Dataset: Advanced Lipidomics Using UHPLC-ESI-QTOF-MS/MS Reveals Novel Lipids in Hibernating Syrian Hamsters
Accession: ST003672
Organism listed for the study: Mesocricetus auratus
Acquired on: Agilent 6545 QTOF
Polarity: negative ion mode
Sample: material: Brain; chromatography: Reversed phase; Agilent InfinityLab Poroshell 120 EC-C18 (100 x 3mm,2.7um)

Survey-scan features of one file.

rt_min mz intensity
0.99 237.185 1.1e3
0.99 421.257 1.1e3
0.99 361.237 1.1e3
0.99 534.284 1.0e3
0.99 399.237 9.9e2
0.99 359.222 9.8e2
0.99 401.251 9.5e2
0.99 359.242 9.4e2
0.99 443.265 9.4e2
0.99 327.253 9.1e2
0.99 467.302 8.9e2
0.99 409.260 8.7e2
0.99 463.247 8.6e2
0.99 463.300 8.4e2
0.99 493.279 8.2e2
0.99 525.278 7.9e2
0.99 227.165 7.9e2
0.99 343.248 7.7e2
0.99 469.280 7.6e2
0.99 325.237 7.4e2
0.99 445.284 7.3e2
0.99 426.285 7.3e2
0.99 396.275 7.1e2
0.99 467.266 7.0e2
0.99 461.288 6.9e2
0.99 408.276 6.9e2
0.99 636.347 6.8e2
0.99 327.181 6.8e2
0.99 539.321 6.6e2
0.99 411.274 6.5e2
0.99 424.267 6.3e2
0.99 301.237 5.9e2
0.99 365.233 5.9e2
1.00 285.207 3.1e3
1.00 147.029 7.0e2
1.00 257.239 6.4e2
1.00 479.321 6.3e2
1.02 239.060 1.7e3
1.02 221.154 1.3e3
1.02 409.108 7.9e2
1.02 179.056 6.4e2
1.04 223.028 2.6e3
1.04 154.062 8.0e2
1.06 339.201 1.0e3
1.07 271.227 1.6e3
1.08 96.971 2.6e3
1.10 316.257 6.3e2
1.10 375.227 6.3e2
1.10 226.164 5.9e2
1.11 287.222 6.8e2
1.12 161.006 7.4e2
1.12 463.246 6.7e2
1.12 279.196 9.1e2
1.12 343.225 7.1e2
1.13 329.176 7.4e2
1.13 415.279 6.0e2
1.14 446.299 2.5e3
1.14 537.343 6.8e2
1.15 289.086 1.1e3
1.15 337.238 3.3e3
1.15 514.324 6.7e2
1.16 341.233 6.5e2
1.16 465.309 7.9e2
1.17 317.212 1.5e3
1.17 358.251 5.8e2
1.19 403.270 7.5e2
1.20 485.311 8.3e2
1.20 596.356 8.5e2
1.20 612.351 6.3e2
1.21 253.181 9.7e2
1.21 510.283 3.6e3
1.21 287.222 9.9e2
1.22 492.272 2.0e3
1.23 227.201 6.0e2
1.24 405.285 1.0e3
1.24 343.246 9.3e2
1.24 279.232 6.9e2
1.25 191.019 1.5e3
1.25 379.246 1.7e3
1.26 289.087 1.1e3
1.26 243.196 1.1e3
1.27 185.154 1.8e3
1.27 451.307 1.1e3
1.29 208.098 1.4e3
1.30 437.290 6.3e2
1.31 591.293 6.4e2
1.33 389.255 1.9e3
1.33 417.321 7.2e2
1.33 395.241 1.0e3
1.33 507.332 7.4e2
1.34 319.228 2.7e3
1.35 400.306 1.3e3
1.35 401.305 7.6e2
1.36 395.236 1.5e3
1.36 377.231 9.3e2
1.36 113.024 5.9e2
1.36 429.298 2.0e3
1.36 241.217 1.2e3
1.36 461.250 5.8e2
1.36 379.246 2.4e3
